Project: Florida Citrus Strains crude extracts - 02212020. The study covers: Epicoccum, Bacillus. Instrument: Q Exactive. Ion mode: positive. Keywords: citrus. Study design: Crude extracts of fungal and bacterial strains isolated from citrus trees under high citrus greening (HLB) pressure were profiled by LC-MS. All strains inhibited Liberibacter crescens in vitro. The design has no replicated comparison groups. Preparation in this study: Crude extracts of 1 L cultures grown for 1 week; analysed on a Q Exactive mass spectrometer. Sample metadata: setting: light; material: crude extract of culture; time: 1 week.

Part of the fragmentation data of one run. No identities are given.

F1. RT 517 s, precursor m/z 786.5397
213.0919|162; 241.0867|385; 243.1022|121; 259.0974|205; 263.1288|112; 269.0817|614; 271.0972|156; 287.0923|490; 289.1078|155; 297.0768|173; 305.1030|136; 315.0873|668; 315.1599|192; 317.1028|123; 333.0980|820; 343.1550|471; 351.1085|255; 361.0931|186; 371.1501|518; 379.1035|432; 389.1607|639; 417.2285|178; 435.1665|363; 445.2236|999; 463.2340|207; 509.2396|111; 519.2971|438; 565.3019|119

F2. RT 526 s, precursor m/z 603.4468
177.0890|999; 190.0869|32; 193.1201|42; 207.0997|453; 223.1310|33; 253.1416|176; 283.1524|196; 301.1632|32; 329.1942|87; 465.3571|64

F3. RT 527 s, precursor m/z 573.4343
177.0890|999; 190.0869|87; 191.0902|34; 193.1205|39; 207.0997|502; 223.1310|23; 253.1416|134; 283.1523|174; 301.1628|20; 329.1942|92; 465.3565|58

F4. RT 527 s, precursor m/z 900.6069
125.0240|764; 263.1293|219; 281.0817|439; 283.0981|232; 299.0925|368; 309.0774|452; 311.0933|230; 327.0878|758; 329.1024|231; 345.0989|319; 355.0828|552; 355.1534|181; 373.0930|879; 383.1500|639; 391.1031|243; 401.1618|373; 411.1426|370; 419.0982|348; 429.1562|635; 447.1702|284; 457.2252|321; 475.1604|286; 485.2181|727; 493.1717|281; 503.2306|555; 549.2341|245; 559.2922|999; 633.3658|350

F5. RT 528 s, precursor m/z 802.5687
177.0896|95; 207.1000|93; 229.1235|204; 257.1180|586; 263.1274|102; 267.1027|93; 275.1290|318; 285.1131|711; 287.1283|133; 303.1239|620; 305.1388|91; 313.1086|148; 321.1344|196; 331.1189|638; 331.1905|289; 349.1295|596; 359.1865|481; 367.1406|161; 377.1239|283; 387.1813|694; 395.1355|461; 405.1923|504; 433.2584|230; 451.1973|342; 461.2547|999; 479.2676|158; 535.3276|366; 581.3299|135

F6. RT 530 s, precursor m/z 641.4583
89.0606|83; 133.0865|45; 163.0734|63; 177.0890|999; 207.0997|543; 239.1264|28; 253.1417|46; 283.1521|203; 301.1623|24; 439.3193|88; 457.3306|34; 469.3305|21; 471.3461|32; 501.3566|63; 533.3825|116; 545.3831|25; 561.3991|173; 577.4099|47; 609.4356|207

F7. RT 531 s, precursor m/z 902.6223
255.1022|189; 263.1290|242; 283.0974|501; 285.1132|130; 301.1078|355; 311.0924|441; 329.1029|625; 331.1187|154; 343.1547|148; 347.1135|376; 357.0980|372; 357.1690|221; 375.1086|999; 385.1660|602; 393.1192|300; 403.1767|322; 413.1600|338; 421.1140|329; 431.1715|623; 439.1244|414; 449.1829|295; 459.2385|300; 487.2342|789; 495.1878|370; 505.2453|463; 551.2504|309; 561.3073|920; 635.3800|287

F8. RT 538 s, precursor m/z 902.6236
241.0861|190; 255.1027|310; 265.0865|171; 269.0818|514; 283.0975|909; 301.1090|234; 311.0926|772; 329.1033|490; 343.1543|183; 357.0986|275; 357.1708|454; 367.1564|139; 371.1502|132; 375.1086|327; 385.1664|850; 403.1767|252; 413.1608|313; 431.1714|502; 431.2431|127; 459.2398|819; 487.2342|800; 505.2439|355; 515.3018|180; 533.3127|424; 561.3077|999; 607.3871|198; 617.3689|141; 635.3794|371

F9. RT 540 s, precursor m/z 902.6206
241.0869|195; 255.1026|270; 265.0868|162; 269.0818|534; 283.0973|736; 301.1080|254; 311.0926|865; 329.1028|498; 339.1606|126; 343.1564|125; 357.0986|301; 357.1698|410; 367.1543|150; 371.1491|140; 375.1081|425; 385.1658|960; 403.1757|303; 413.1605|373; 431.1714|460; 431.2420|168; 459.2390|857; 487.2336|881; 505.2451|450; 533.3145|316; 561.3078|999; 579.3131|131; 607.3852|179; 635.3799|404

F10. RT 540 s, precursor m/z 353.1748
115.0604|45; 135.0813|140; 142.9392|849; 312.3275|235; 353.1781|999

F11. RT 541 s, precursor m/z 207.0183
83.0614|38; 95.0616|36; 97.0772|31; 109.0774|21; 110.0722|24; 111.0928|32; 112.0883|24; 115.9648|999; 116.9727|59; 123.0925|30; 124.0877|48; 133.9753|298; 137.0826|109; 138.9814|21; 142.9759|27; 148.0863|44; 149.1089|23; 156.9912|114; 161.0824|46; 164.1183|50; 165.0784|29; 165.1141|148; 165.9915|77; 166.0984|34; 179.0936|52; 184.0022|138; 190.1357|30; 207.0194|31

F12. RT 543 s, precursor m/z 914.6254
267.1023|261; 295.0971|435; 297.1142|145; 313.1078|332; 323.0927|448; 325.1075|179; 341.1035|635; 343.1187|157; 359.1138|285; 369.0988|365; 369.1702|187; 387.1090|999; 397.1666|452; 405.1194|344; 415.1765|220; 425.1601|323; 433.1147|376; 443.1719|717; 451.1250|605; 461.1815|320; 471.2384|271; 489.1770|176; 499.2349|688; 507.1883|407; 517.2457|534; 563.2505|371; 573.3075|682; 647.3818|168

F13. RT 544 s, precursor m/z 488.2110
89.0607|92; 115.9648|999; 128.0012|70; 131.0009|74; 133.9753|263; 143.0007|77; 145.0165|103; 155.9959|170; 156.9914|116; 157.0163|64; 167.0376|66; 169.0524|69; 171.0320|62; 181.0530|91; 195.0686|360; 195.1236|88; 197.0844|139; 209.0843|72; 213.9323|431; 231.9431|245; 236.9484|118; 265.1465|101; 283.1579|120; 383.1411|162; 401.1523|290; 406.1573|112; 419.1623|345; 424.1684|135

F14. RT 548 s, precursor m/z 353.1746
87.8819|37; 91.0554|58; 142.9392|839; 161.8045|40; 208.2601|42; 312.3252|65; 353.1786|999

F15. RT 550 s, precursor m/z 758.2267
81.0708|21; 89.0609|51; 91.0583|299; 112.0879|25; 114.0744|39; 149.0452|112; 153.1148|32; 167.0561|324; 221.0855|62; 225.0436|170; 227.0244|44; 239.0961|273; 281.0520|111; 283.0311|33; 285.0103|98; 299.0627|999; 341.0196|29; 342.9986|31; 344.9778|169; 355.0721|113; 359.0300|369; 415.0396|161; 427.2120|50; 428.2154|81; 429.0896|114; 487.3617|36; 503.1092|74

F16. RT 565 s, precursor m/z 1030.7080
263.1299|303; 309.1129|368; 337.1083|679; 355.1191|715; 365.1043|460; 383.1142|999; 401.1234|573; 411.1077|355; 411.1813|268; 419.1343|242; 429.1196|811; 429.1928|270; 439.1761|557; 447.1298|760; 457.1859|591; 467.1712|231; 485.1808|644; 485.2552|260; 493.1368|679; 503.1932|574; 513.2502|440; 541.2435|475; 549.1979|387; 559.2573|694; 587.3268|355; 615.3196|828; 633.3273|390; 689.3931|743

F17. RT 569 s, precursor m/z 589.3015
85.0771|6; 101.0718|6; 142.9393|18; 195.0614|8; 239.0880|11; 265.1035|7; 353.1739|6; 469.3517|119; 485.3459|5; 509.3434|27; 589.2990|999

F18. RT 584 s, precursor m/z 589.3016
142.9392|20; 195.0622|7; 239.0889|9; 265.1032|5; 353.1756|12; 385.1797|9; 469.3517|101; 485.3498|7; 509.3461|25; 589.3016|999

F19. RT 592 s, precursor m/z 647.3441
142.9389|7; 195.0620|5; 239.0875|14; 265.1025|6; 527.3936|129; 567.3867|14; 647.3444|999

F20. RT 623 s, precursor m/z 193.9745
75.9223|22; 85.1205|21; 87.0926|61; 111.9693|41; 117.0580|23; 118.9554|35; 129.9792|41; 130.0169|56; 134.0612|24; 135.0449|69; 141.9712|91; 142.9788|44; 146.0612|37; 148.0755|31; 151.0122|133; 152.0713|47; 152.9480|100; 153.0279|637; 160.9841|28; 169.0227|191; 170.9584|104; 170.9737|214; 171.0385|999; 176.0712|45; 181.0338|77

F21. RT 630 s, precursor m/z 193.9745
78.9003|29; 87.0923|52; 111.9691|66; 130.0175|59; 135.0448|75; 141.9711|137; 142.9785|142; 146.0607|60; 146.8911|33; 151.0123|73; 152.0710|50; 152.9480|98; 153.0278|766; 169.0227|211; 170.9584|147; 170.9738|345; 171.0384|999; 176.0711|31; 181.0341|90

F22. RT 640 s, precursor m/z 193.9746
82.9340|73; 87.0925|54; 130.0173|65; 134.0609|45; 135.0450|83; 141.9710|142; 142.9787|177; 148.0759|89; 151.0126|100; 152.9473|104; 153.0279|647; 169.0232|260; 170.9583|137; 170.9741|288; 171.0385|999; 176.0721|71; 181.0340|111
